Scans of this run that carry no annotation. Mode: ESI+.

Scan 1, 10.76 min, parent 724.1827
mass/charge | rel. int.
--- | ---
685.435 | 100
724.184 | 98
87.043 | 68
438.294 | 49
99.080 | 48
720.739 | 47
720.991 | 45
447.295 | 42
467.307 | 38
679.455 | 38
563.377 | 35
496.330 | 34
686.441 | 32
117.091 | 32

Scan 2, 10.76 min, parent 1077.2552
mass/charge | rel. int.
--- | ---
1077.252 | 100
1075.727 | 56
1075.275 | 16
1074.773 | 14
1074.271 | 10
1073.743 | 9
1073.251 | 6
679.458 | 5
99.081 | 5
1052.717 | 5
737.496 | 4
1053.235 | 4
200.117 | 4
1047.721 | 3

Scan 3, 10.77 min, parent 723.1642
mass/charge | rel. int.
--- | ---
496.336 | 100
723.164 | 81
679.462 | 77
720.740 | 70
117.091 | 69
563.375 | 66
81.032 | 66
685.449 | 64
325.218 | 61
720.500 | 61
157.123 | 58
505.345 | 56
447.290 | 55
467.307 | 54

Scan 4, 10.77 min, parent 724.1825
mass/charge | rel. int.
--- | ---
724.181 | 100
685.437 | 52
87.044 | 34
117.091 | 34
175.133 | 31
721.508 | 26
467.310 | 23
99.081 | 23
305.874 | 22
215.146 | 22
720.996 | 22
447.294 | 21
438.289 | 21
679.455 | 21

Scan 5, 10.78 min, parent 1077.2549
mass/charge | rel. int.
--- | ---
1077.250 | 100
1075.731 | 37
1074.275 | 13
87.044 | 11
1075.280 | 9
1074.773 | 9
1073.260 | 7
1073.751 | 6
795.537 | 4
563.365 | 3
1075.645 | 3
1075.582 | 2
271.152 | 2
1052.734 | 2

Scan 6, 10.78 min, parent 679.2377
mass/charge | rel. int.
--- | ---
365.135 | 100
337.105 | 49
366.138 | 24
677.409 | 20
338.107 | 11
663.471 | 4
367.143 | 3
607.404 | 3
337.053 | 2
675.439 | 2
495.261 | 2
677.487 | 2
631.405 | 2
365.218 | 2

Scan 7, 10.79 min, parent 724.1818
mass/charge | rel. int.
--- | ---
724.179 | 100
685.437 | 41
117.090 | 33
325.222 | 27
621.417 | 25
175.133 | 24
99.081 | 24
447.296 | 23
679.467 | 23
87.044 | 23
554.372 | 22
721.002 | 21
267.177 | 20
686.442 | 20

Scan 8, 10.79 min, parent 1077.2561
mass/charge | rel. int.
--- | ---
1077.254 | 100
1075.727 | 26
1074.271 | 9
1073.746 | 9
1075.266 | 6
1074.769 | 5
87.044 | 5
679.462 | 4
969.690 | 3
911.625 | 3
117.092 | 2
563.373 | 2
795.553 | 2
505.330 | 2

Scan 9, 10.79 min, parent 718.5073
mass/charge | rel. int.
--- | ---
438.289 | 100
715.480 | 99
117.091 | 89
99.081 | 85
157.122 | 85
467.308 | 78
715.816 | 75
87.044 | 68
115.074 | 68
496.334 | 65
409.269 | 59
389.252 | 56
554.369 | 54
380.251 | 54

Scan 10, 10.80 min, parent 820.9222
mass/charge | rel. int.
--- | ---
820.917 | 100
795.546 | 60
803.228 | 52
818.587 | 37
818.659 | 35
175.133 | 31
87.044 | 29
497.324 | 28
337.100 | 26
554.886 | 26
364.255 | 24
690.460 | 24
438.290 | 23
467.313 | 23

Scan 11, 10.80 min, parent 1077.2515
mass/charge | rel. int.
--- | ---
1077.252 | 100
1075.734 | 26
1074.775 | 18
1074.269 | 16
1075.278 | 14
1073.749 | 6
1073.246 | 6
87.045 | 5
853.580 | 3
795.548 | 3
737.504 | 2
680.467 | 2
969.650 | 2
1053.219 | 2

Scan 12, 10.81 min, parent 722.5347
mass/charge | rel. int.
--- | ---
467.308 | 100
438.289 | 90
621.425 | 80
87.044 | 77
447.290 | 76
99.081 | 75
117.092 | 75
679.461 | 73
409.266 | 73
505.339 | 70
380.248 | 59
273.188 | 58
525.348 | 56
325.220 | 54

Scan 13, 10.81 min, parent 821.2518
mass/charge | rel. int.
--- | ---
802.895 | 100
679.467 | 93
337.101 | 73
803.212 | 64
583.887 | 63
819.226 | 61
554.373 | 57
821.248 | 57
699.976 | 55
447.293 | 52
819.270 | 51
583.413 | 46
819.574 | 46
363.909 | 43

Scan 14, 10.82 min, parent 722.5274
mass/charge | rel. int.
--- | ---
447.295 | 100
409.267 | 82
305.872 | 79
505.338 | 79
496.337 | 71
117.091 | 66
438.285 | 58
621.424 | 55
467.312 | 53
87.044 | 52
389.258 | 49
99.080 | 47
247.834 | 47
679.461 | 46

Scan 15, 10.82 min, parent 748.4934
mass/charge | rel. int.
--- | ---
725.832 | 100
725.500 | 75
726.167 | 70
744.843 | 34
744.495 | 24
745.515 | 24
726.508 | 21
745.171 | 21
726.835 | 20
615.574 | 11
229.134 | 9
145.102 | 9
729.151 | 8
305.834 | 7

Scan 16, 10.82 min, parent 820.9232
mass/charge | rel. int.
--- | ---
803.221 | 100
525.359 | 77
117.092 | 62
583.408 | 51
554.364 | 50
818.926 | 49
612.426 | 45
818.578 | 42
175.137 | 42
99.082 | 39
817.625 | 37
791.538 | 34
505.334 | 33
737.522 | 32

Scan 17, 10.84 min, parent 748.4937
mass/charge | rel. int.
--- | ---
725.835 | 100
725.502 | 93
726.170 | 75
745.168 | 37
726.509 | 30
745.511 | 19
744.847 | 18
726.831 | 17
744.499 | 13
746.512 | 13
725.169 | 12
745.574 | 10
175.132 | 9
748.495 | 9

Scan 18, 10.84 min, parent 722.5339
mass/charge | rel. int.
--- | ---
117.091 | 100
679.461 | 96
563.377 | 93
389.252 | 93
554.378 | 78
505.335 | 78
438.288 | 74
447.293 | 67
621.418 | 66
215.147 | 64
525.353 | 63
409.771 | 62
409.268 | 58
496.835 | 56

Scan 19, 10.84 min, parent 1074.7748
mass/charge | rel. int.
--- | ---
1074.779 | 100
679.462 | 39
853.589 | 34
117.090 | 31
795.549 | 24
99.080 | 23
738.505 | 21
87.047 | 19
737.492 | 17
1027.719 | 16
796.557 | 16
389.247 | 15
622.435 | 15
680.461 | 15

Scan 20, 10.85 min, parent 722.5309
mass/charge | rel. int.
--- | ---
117.090 | 100
438.292 | 97
496.331 | 96
447.295 | 94
99.081 | 93
679.462 | 91
409.266 | 81
467.310 | 75
505.340 | 74
496.832 | 72
621.421 | 69
563.377 | 63
389.251 | 61
305.873 | 55

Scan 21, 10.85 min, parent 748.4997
mass/charge | rel. int.
--- | ---
725.828 | 100
725.499 | 86
726.166 | 76
726.503 | 38
745.165 | 27
744.836 | 24
745.531 | 14
615.580 | 9
745.629 | 8
746.568 | 7
338.108 | 7
744.167 | 7
730.158 | 6
745.846 | 6

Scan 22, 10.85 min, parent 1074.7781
mass/charge | rel. int.
--- | ---
1074.778 | 100
737.514 | 32
853.582 | 32
563.374 | 29
795.547 | 29
679.468 | 27
911.627 | 26
505.336 | 24
447.293 | 19
969.677 | 18
157.104 | 18
680.458 | 17
1073.274 | 15
87.044 | 15

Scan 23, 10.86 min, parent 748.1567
mass/charge | rel. int.
--- | ---
725.834 | 100
725.500 | 84
726.170 | 70
744.499 | 45
726.505 | 35
744.831 | 32
745.168 | 25
744.168 | 21
726.844 | 15
745.494 | 7
745.570 | 6
746.162 | 6
101.071 | 6
727.186 | 5

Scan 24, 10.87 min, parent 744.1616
mass/charge | rel. int.
--- | ---
725.495 | 100
725.834 | 91
744.168 | 81
726.176 | 62
742.510 | 17
726.827 | 11
726.498 | 11
467.312 | 10
337.111 | 10
117.090 | 8
407.878 | 8
741.510 | 8
87.043 | 7
475.300 | 7

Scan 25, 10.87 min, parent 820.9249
mass/charge | rel. int.
--- | ---
820.921 | 100
233.171 | 42
725.830 | 42
819.267 | 40
389.253 | 40
302.205 | 38
467.309 | 38
737.495 | 36
795.547 | 35
447.293 | 33
438.287 | 32
583.394 | 32
615.577 | 31
802.880 | 30

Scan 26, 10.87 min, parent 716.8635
mass/charge | rel. int.
--- | ---
409.265 | 100
117.091 | 99
99.081 | 99
305.873 | 98
496.328 | 94
467.308 | 90
438.287 | 87
447.296 | 86
273.188 | 72
175.133 | 70
505.336 | 66
247.834 | 65
267.182 | 65
679.457 | 65

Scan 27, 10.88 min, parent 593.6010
mass/charge | rel. int.
--- | ---
310.311 | 100
593.599 | 82
327.341 | 14
311.320 | 12
309.329 | 10
282.280 | 9
338.346 | 6
590.738 | 6
312.323 | 5
591.404 | 5
525.284 | 4
106.963 | 4
590.384 | 4
327.304 | 4

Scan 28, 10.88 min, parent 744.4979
mass/charge | rel. int.
--- | ---
725.835 | 100
725.495 | 82
744.508 | 52
726.167 | 39
726.513 | 24
742.515 | 23
87.044 | 16
742.836 | 14
726.836 | 12
741.652 | 8
157.126 | 6
258.165 | 5
337.104 | 5
115.073 | 5

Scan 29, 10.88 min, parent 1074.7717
mass/charge | rel. int.
--- | ---
1074.770 | 100
853.585 | 28
795.547 | 23
621.421 | 22
737.501 | 21
563.378 | 19
911.639 | 14
679.468 | 14
99.081 | 14
389.254 | 14
622.409 | 13
505.343 | 12
912.636 | 11
175.134 | 10

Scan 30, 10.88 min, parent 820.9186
mass/charge | rel. int.
--- | ---
820.913 | 100
525.348 | 52
233.180 | 46
818.935 | 40
117.092 | 39
802.880 | 36
583.399 | 34
612.923 | 33
389.253 | 32
670.468 | 32
679.466 | 32
818.578 | 31
157.108 | 30
409.266 | 29

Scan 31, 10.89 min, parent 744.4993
mass/charge | rel. int.
--- | ---
725.836 | 100
725.499 | 68
744.498 | 66
726.165 | 48
742.838 | 20
742.515 | 19
726.505 | 19
741.514 | 5
87.045 | 5
726.652 | 5
726.850 | 5
380.246 | 4
676.619 | 4
466.300 | 4

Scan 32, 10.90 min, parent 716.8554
mass/charge | rel. int.
--- | ---
267.177 | 100
409.266 | 99
505.342 | 91
215.145 | 86
467.315 | 81
438.290 | 78
117.092 | 78
247.831 | 75
525.348 | 73
447.298 | 71
438.793 | 70
525.852 | 68
380.249 | 68
496.337 | 61

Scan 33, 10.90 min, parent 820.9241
mass/charge | rel. int.
--- | ---
820.916 | 100
438.286 | 38
525.844 | 33
496.331 | 30
679.466 | 24
818.895 | 24
583.896 | 22
467.306 | 20
497.321 | 19
641.435 | 19
389.272 | 18
803.217 | 18
380.254 | 18
641.937 | 18

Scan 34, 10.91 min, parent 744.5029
mass/charge | rel. int.
--- | ---
725.831 | 100
744.502 | 91
725.494 | 63
726.171 | 52
726.502 | 30
742.846 | 27
742.513 | 27
87.043 | 12
200.119 | 8
233.175 | 8
741.197 | 8
726.832 | 7
725.718 | 7
725.143 | 6

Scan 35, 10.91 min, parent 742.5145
mass/charge | rel. int.
--- | ---
725.496 | 100
725.834 | 59
742.517 | 41
337.107 | 39
740.823 | 23
740.864 | 23
233.187 | 22
394.239 | 21
117.095 | 20
739.505 | 20
229.142 | 20
296.185 | 19
677.458 | 19
739.543 | 18

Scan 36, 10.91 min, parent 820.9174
mass/charge | rel. int.
--- | ---
820.922 | 100
175.133 | 65
679.469 | 54
726.168 | 47
795.562 | 39
737.511 | 38
817.545 | 37
215.147 | 33
525.356 | 31
819.264 | 31
738.504 | 31
402.943 | 30
496.319 | 30
447.303 | 29

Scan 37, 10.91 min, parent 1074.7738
mass/charge | rel. int.
--- | ---
1074.776 | 100
854.591 | 26
679.461 | 23
621.409 | 21
853.589 | 20
737.508 | 19
117.089 | 17
563.384 | 17
796.570 | 16
233.175 | 15
795.552 | 14
1027.725 | 14
313.201 | 13
1066.276 | 13

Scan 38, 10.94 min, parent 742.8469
mass/charge | rel. int.
--- | ---
742.845 | 100
725.496 | 92
725.837 | 60
87.045 | 37
726.170 | 21
741.203 | 21
337.106 | 19
741.160 | 18
740.848 | 16
117.093 | 12
81.032 | 12
735.481 | 11
226.950 | 11
671.606 | 11

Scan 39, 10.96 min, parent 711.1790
mass/charge | rel. int.
--- | ---
365.138 | 100
366.139 | 67
709.491 | 31
707.477 | 26
175.134 | 26
99.082 | 25
380.254 | 24
224.176 | 17
117.090 | 16
159.138 | 16
338.111 | 15
707.574 | 15
233.180 | 15
108.088 | 14

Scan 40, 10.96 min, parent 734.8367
mass/charge | rel. int.
--- | ---
734.834 | 100
731.165 | 34
731.495 | 26
117.091 | 23
733.178 | 21
731.593 | 20
87.043 | 19
679.471 | 16
689.453 | 15
295.873 | 12
452.295 | 12
467.303 | 12
447.291 | 11
720.493 | 11

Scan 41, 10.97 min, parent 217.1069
mass/charge | rel. int.
--- | ---
217.106 | 100
80.948 | 12
90.979 | 10
155.818 | 4
128.141 | 3
170.963 | 3

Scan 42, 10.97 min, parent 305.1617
mass/charge | rel. int.
--- | ---
305.157 | 100
91.054 | 11
303.138 | 9
286.953 | 6
145.085 | 5
113.068 | 5
137.001 | 4
272.293 | 4
90.974 | 4
223.102 | 4
189.010 | 4
162.117 | 3
212.238 | 3
263.883 | 3

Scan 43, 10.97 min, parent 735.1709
mass/charge | rel. int.
--- | ---
735.168 | 100
733.504 | 57
87.045 | 31
731.759 | 29
117.091 | 29
731.502 | 26
226.953 | 25
733.192 | 20
99.080 | 20
475.302 | 15
732.505 | 15
733.622 | 15
233.175 | 13
496.341 | 13

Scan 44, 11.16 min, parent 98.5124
mass/charge | rel. int.
--- | ---
87.005 | 100
96.009 | 97
97.009 | 21
78.000 | 8
88.005 | 6
89.962 | 5
90.949 | 3
85.997 | 3
95.009 | 3
88.025 | 2
78.993 | 2
86.008 | 2
90.930 | 2
89.951 | 2

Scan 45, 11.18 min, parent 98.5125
mass/charge | rel. int.
--- | ---
87.005 | 100
96.010 | 97
97.011 | 18
95.012 | 12
86.005 | 12
90.947 | 11
88.998 | 5
86.902 | 4
74.943 | 4

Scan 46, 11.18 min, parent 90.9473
mass/charge | rel. int.
--- | ---
87.005 | 100
88.004 | 47
88.024 | 32
78.999 | 23
90.949 | 16
78.001 | 10
89.001 | 10

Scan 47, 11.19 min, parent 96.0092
mass/charge | rel. int.
--- | ---
96.009 | 100
87.003 | 67
90.947 | 5
88.954 | 5

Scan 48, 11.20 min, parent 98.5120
mass/charge | rel. int.
--- | ---
96.009 | 100
87.005 | 91
97.009 | 9
90.947 | 6
89.943 | 4
80.974 | 4
95.986 | 3
89.002 | 3
86.008 | 2
86.982 | 2
90.091 | 2
88.004 | 2
83.026 | 2

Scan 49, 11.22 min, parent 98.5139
mass/charge | rel. int.
--- | ---
87.004 | 100
96.009 | 62
97.011 | 17
88.005 | 15
80.974 | 8
90.950 | 5
78.002 | 4
86.954 | 4
95.011 | 3
78.998 | 3
89.963 | 2
92.952 | 2
74.953 | 2

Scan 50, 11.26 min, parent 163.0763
mass/charge | rel. int.
--- | ---
163.077 | 100
105.034 | 71
127.975 | 10
117.978 | 10
136.966 | 6
141.958 | 6
84.960 | 6
141.973 | 5
118.998 | 5
103.945 | 4
113.964 | 4
96.972 | 3

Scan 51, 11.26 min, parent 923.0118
mass/charge | rel. int.
--- | ---
923.012 | 100
789.989 | 53
677.980 | 38
247.932 | 16
321.927 | 14
565.963 | 11
319.935 | 10
453.951 | 10
545.959 | 9
451.951 | 8
229.924 | 8
566.943 | 7
791.001 | 6
250.911 | 6

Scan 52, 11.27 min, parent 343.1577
mass/charge | rel. int.
--- | ---
163.076 | 100
105.035 | 18
164.079 | 18
318.876 | 6
238.927 | 5
310.874 | 5
323.348 | 5
270.325 | 4
287.873 | 4
328.351 | 4
289.878 | 4
303.840 | 4
242.843 | 4
300.865 | 4

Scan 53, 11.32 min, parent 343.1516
mass/charge | rel. int.
--- | ---
163.075 | 100
105.033 | 45
164.076 | 14
165.085 | 6
318.897 | 5
136.932 | 4
297.862 | 4
220.915 | 4
288.894 | 4
298.892 | 4
154.039 | 3
265.864 | 3
95.087 | 3
149.059 | 3

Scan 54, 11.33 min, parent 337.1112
mass/charge | rel. int.
--- | ---
330.846 | 100
312.836 | 53
268.890 | 17
211.867 | 15
264.893 | 14
289.853 | 14
332.880 | 14
314.875 | 13
154.942 | 11
280.905 | 11
309.879 | 10
98.982 | 10
322.820 | 10
309.823 | 10

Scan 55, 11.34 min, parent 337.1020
mass/charge | rel. int.
--- | ---
337.105 | 100
330.844 | 17
312.834 | 12
98.985 | 7
268.890 | 4
294.821 | 3
314.881 | 3
332.887 | 3
291.123 | 3
118.918 | 2
332.853 | 2
253.021 | 2
313.105 | 2
311.898 | 1

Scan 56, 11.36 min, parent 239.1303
mass/charge | rel. int.
--- | ---
163.075 | 100
105.036 | 32
188.922 | 30
211.940 | 30
178.950 | 15
215.912 | 12
77.038 | 12
212.932 | 11
196.934 | 9
234.930 | 9
211.031 | 8
205.938 | 6
150.983 | 6
179.911 | 6

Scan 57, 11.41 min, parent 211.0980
mass/charge | rel. int.
--- | ---
149.059 | 100
105.032 | 51
188.924 | 18
150.063 | 10
106.035 | 7
170.919 | 6
206.938 | 5
99.043 | 4
122.963 | 4
169.021 | 4
202.018 | 3
143.998 | 3
133.086 | 3
193.931 | 3

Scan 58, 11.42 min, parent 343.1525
mass/charge | rel. int.
--- | ---
163.075 | 100
105.033 | 16
164.082 | 12
106.034 | 2
328.877 | 2
341.239 | 2
164.044 | 2
264.880 | 2
298.901 | 2
218.928 | 2
328.370 | 2
195.017 | 2
301.367 | 2
327.813 | 2

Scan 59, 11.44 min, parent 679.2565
mass/charge | rel. int.
--- | ---
365.137 | 100
337.107 | 58
366.135 | 34
483.691 | 10
472.934 | 9
625.846 | 9
579.204 | 9
343.895 | 9
293.025 | 8
603.697 | 8
554.984 | 7
379.034 | 7
474.674 | 7
610.196 | 7

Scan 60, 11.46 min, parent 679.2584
mass/charge | rel. int.
--- | ---
365.138 | 100
337.102 | 97
366.142 | 39
338.110 | 12
555.616 | 9
105.034 | 8
532.787 | 7
366.109 | 7
486.717 | 7
440.718 | 7
548.922 | 6
163.075 | 6
481.739 | 6
365.243 | 5

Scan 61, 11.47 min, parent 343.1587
mass/charge | rel. int.
--- | ---
163.075 | 100
164.078 | 18
105.033 | 17
283.024 | 3
306.862 | 2
77.038 | 2
316.137 | 2
340.864 | 2
329.942 | 2
220.910 | 2
278.881 | 2
287.857 | 2
106.033 | 1
319.991 | 1

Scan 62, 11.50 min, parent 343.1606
mass/charge | rel. int.
--- | ---
163.075 | 100
105.034 | 32
164.078 | 10
163.045 | 3
318.906 | 3
105.008 | 2
310.357 | 2
297.232 | 2
270.998 | 2
174.988 | 2
271.102 | 2
325.855 | 2
182.914 | 2
256.934 | 2

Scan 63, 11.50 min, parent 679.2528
mass/charge | rel. int.
--- | ---
365.134 | 100
337.106 | 50
338.103 | 14
366.138 | 14
149.061 | 9
667.622 | 9
569.703 | 7
338.051 | 6
194.022 | 6
365.095 | 5
432.755 | 5
526.085 | 5
546.858 | 5
278.852 | 5

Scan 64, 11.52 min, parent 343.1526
mass/charge | rel. int.
--- | ---
163.076 | 100
105.034 | 49
164.077 | 16
149.057 | 3
119.073 | 3
314.054 | 3
322.812 | 2
113.965 | 2
241.834 | 2
297.092 | 2
304.799 | 2
329.881 | 2
150.985 | 2
331.948 | 2

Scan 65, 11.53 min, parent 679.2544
mass/charge | rel. int.
--- | ---
365.136 | 100
337.105 | 79
366.141 | 34
338.108 | 24
334.099 | 11
420.782 | 10
484.829 | 9
366.316 | 9
632.275 | 8
458.842 | 8
97.099 | 7
456.695 | 7
572.219 | 7
600.676 | 7

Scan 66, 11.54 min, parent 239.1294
mass/charge | rel. int.
--- | ---
163.076 | 100
105.032 | 38
188.922 | 18
178.952 | 11
193.930 | 8
211.928 | 8
206.933 | 7
170.915 | 6
215.935 | 6
233.943 | 6
106.031 | 5
215.023 | 5
229.948 | 5
136.931 | 5

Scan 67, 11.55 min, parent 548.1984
mass/charge | rel. int.
--- | ---
337.105 | 100
233.079 | 15
338.108 | 14
527.000 | 12
339.115 | 6
414.264 | 6
420.787 | 6
483.690 | 6
538.984 | 5
501.676 | 5
392.969 | 5
319.935 | 5
110.941 | 4
451.049 | 4

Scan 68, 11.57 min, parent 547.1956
mass/charge | rel. int.
--- | ---
337.102 | 100
338.108 | 32
233.078 | 12
526.992 | 9
483.745 | 7
336.126 | 6
542.211 | 6
404.762 | 6
527.496 | 6
420.780 | 6
518.477 | 6
521.927 | 6
242.177 | 5
301.288 | 5

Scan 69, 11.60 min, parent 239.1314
mass/charge | rel. int.
--- | ---
105.031 | 100
163.074 | 98
193.934 | 22
164.077 | 19
117.090 | 17
188.928 | 16
211.788 | 14
191.941 | 13
216.918 | 13
170.913 | 12
178.954 | 11
211.939 | 11
206.930 | 11
112.081 | 10

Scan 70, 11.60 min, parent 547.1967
mass/charge | rel. int.
--- | ---
337.105 | 100
233.081 | 19
338.111 | 15
234.081 | 6
526.976 | 5
301.885 | 5
245.859 | 4
526.940 | 4
233.032 | 4
432.233 | 4
526.913 | 3
460.460 | 3
330.127 | 3
525.295 | 3

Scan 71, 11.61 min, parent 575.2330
mass/charge | rel. int.
--- | ---
337.103 | 100
365.133 | 72
261.110 | 32
366.138 | 31
338.117 | 24
529.419 | 11
123.080 | 11
482.867 | 11
532.087 | 11
314.868 | 10
474.410 | 8
125.059 | 8
107.082 | 7
459.077 | 7

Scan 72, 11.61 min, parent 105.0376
mass/charge | rel. int.
--- | ---
95.047 | 100
95.078 | 80

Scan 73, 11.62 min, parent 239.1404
mass/charge | rel. int.
--- | ---
105.032 | 100
163.077 | 73
211.947 | 24
188.923 | 22
178.956 | 13
187.929 | 9
153.926 | 9
205.121 | 9
122.911 | 9
107.038 | 8
165.085 | 8
170.913 | 8
218.940 | 8
189.950 | 7

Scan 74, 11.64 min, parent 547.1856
mass/charge | rel. int.
--- | ---
337.105 | 100
233.080 | 23
338.107 | 21
526.990 | 11
339.127 | 9
105.031 | 7
233.164 | 5
527.503 | 5
409.914 | 5
468.741 | 5
461.262 | 5
539.807 | 4
134.954 | 4
442.489 | 4

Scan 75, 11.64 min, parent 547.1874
mass/charge | rel. int.
--- | ---
337.103 | 100
338.108 | 28
233.081 | 18
526.996 | 6
339.113 | 5
469.048 | 4
234.959 | 3
461.948 | 3
365.077 | 3
393.446 | 3
527.492 | 3
133.973 | 3
451.043 | 3
314.798 | 3

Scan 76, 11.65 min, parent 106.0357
mass/charge | rel. int.
--- | ---
77.037 | 100
106.038 | 91

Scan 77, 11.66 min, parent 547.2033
mass/charge | rel. int.
--- | ---
337.106 | 100
338.109 | 20
233.078 | 13
260.865 | 4
526.992 | 4
227.962 | 3
326.818 | 3
383.916 | 3
426.328 | 3
482.826 | 3
133.969 | 3
336.362 | 3
447.127 | 3
451.037 | 3

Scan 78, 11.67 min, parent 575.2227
mass/charge | rel. int.
--- | ---
337.106 | 100
365.136 | 55
261.111 | 37
366.148 | 22
338.112 | 21
529.713 | 15
259.090 | 9
456.850 | 9
480.850 | 9
355.841 | 8
500.931 | 8
527.746 | 7
473.059 | 7
545.324 | 7

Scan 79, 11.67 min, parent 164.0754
mass/charge | rel. int.
--- | ---
105.036 | 100
164.076 | 49
145.026 | 14
106.036 | 12
143.055 | 12
95.051 | 11
119.972 | 11
137.016 | 9
90.946 | 7
135.047 | 7
147.116 | 7
94.028 | 7
77.040 | 6
135.948 | 6

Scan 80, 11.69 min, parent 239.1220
mass/charge | rel. int.
--- | ---
163.075 | 100
105.034 | 87
117.089 | 26
211.938 | 20
123.048 | 14
175.934 | 13
180.908 | 13
156.013 | 11
172.960 | 10
215.915 | 10
106.035 | 9
198.958 | 9
136.935 | 8
164.083 | 8

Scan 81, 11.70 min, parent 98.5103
mass/charge | rel. int.
--- | ---
87.004 | 100
96.004 | 23
88.004 | 16
90.945 | 13
80.971 | 11
90.008 | 10

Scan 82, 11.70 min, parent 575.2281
mass/charge | rel. int.
--- | ---
337.102 | 100
365.138 | 94
261.110 | 59
338.104 | 26
366.139 | 26
262.115 | 17
263.111 | 17
170.921 | 15
365.035 | 11
545.536 | 11
564.141 | 10
338.872 | 9
558.732 | 9
431.958 | 9

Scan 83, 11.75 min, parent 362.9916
mass/charge | rel. int.
--- | ---
163.079 | 100
164.079 | 53
314.878 | 38
105.034 | 33
290.021 | 26
165.084 | 24
291.164 | 16
360.994 | 16
197.989 | 15
203.863 | 15
279.878 | 15
259.134 | 13
163.033 | 13
155.104 | 12

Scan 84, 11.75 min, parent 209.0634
mass/charge | rel. int.
--- | ---
149.060 | 100
105.032 | 42
191.937 | 11
133.104 | 8
99.082 | 8
160.995 | 8
164.067 | 8
84.063 | 8
209.061 | 8
186.927 | 7
96.050 | 5

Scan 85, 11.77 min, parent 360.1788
mass/charge | rel. int.
--- | ---
163.075 | 100
105.034 | 28
164.080 | 11
314.873 | 5
295.886 | 4
149.063 | 3
252.913 | 3
296.873 | 3
270.933 | 3
280.944 | 3
122.062 | 3
199.111 | 2
337.350 | 2
261.104 | 2

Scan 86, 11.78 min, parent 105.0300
mass/charge | rel. int.
--- | ---
105.034 | 100
77.038 | 24
95.054 | 10
82.016 | 5
88.989 | 5

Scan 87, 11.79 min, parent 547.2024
mass/charge | rel. int.
--- | ---
337.106 | 100
338.109 | 28
233.078 | 21
527.005 | 7
339.101 | 7
149.058 | 6
524.421 | 5
154.942 | 5
268.898 | 5
337.987 | 4
463.769 | 4
515.382 | 4
427.762 | 4
113.962 | 4

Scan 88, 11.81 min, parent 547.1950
mass/charge | rel. int.
--- | ---
337.105 | 100
338.108 | 37
337.064 | 11
233.075 | 6
399.744 | 6
247.933 | 5
339.116 | 5
234.086 | 5
365.157 | 4
372.775 | 4
151.981 | 4
410.968 | 4
467.197 | 4
164.085 | 4

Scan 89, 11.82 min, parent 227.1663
mass/charge | rel. int.
--- | ---
105.034 | 100
149.060 | 74
204.970 | 14
211.095 | 12
211.065 | 11
213.928 | 11
181.021 | 10
181.947 | 10
106.029 | 9
172.989 | 9
114.974 | 8
123.079 | 8
148.983 | 8
168.998 | 7

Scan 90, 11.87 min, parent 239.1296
mass/charge | rel. int.
--- | ---
163.073 | 100
105.030 | 88
117.087 | 18
216.920 | 13
164.078 | 13
192.070 | 12
233.927 | 11
191.911 | 10
194.887 | 10
160.941 | 9
106.033 | 9
198.904 | 9
234.939 | 9
188.924 | 7

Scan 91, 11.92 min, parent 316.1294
mass/charge | rel. int.
--- | ---
149.060 | 100
150.065 | 12
105.034 | 11
95.051 | 1
285.888 | 1
268.884 | 1
295.886 | 1
267.882 | 1

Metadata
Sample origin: Homo sapiens
Instrument: maXis
Material: feces
Project: Danone fermentation study
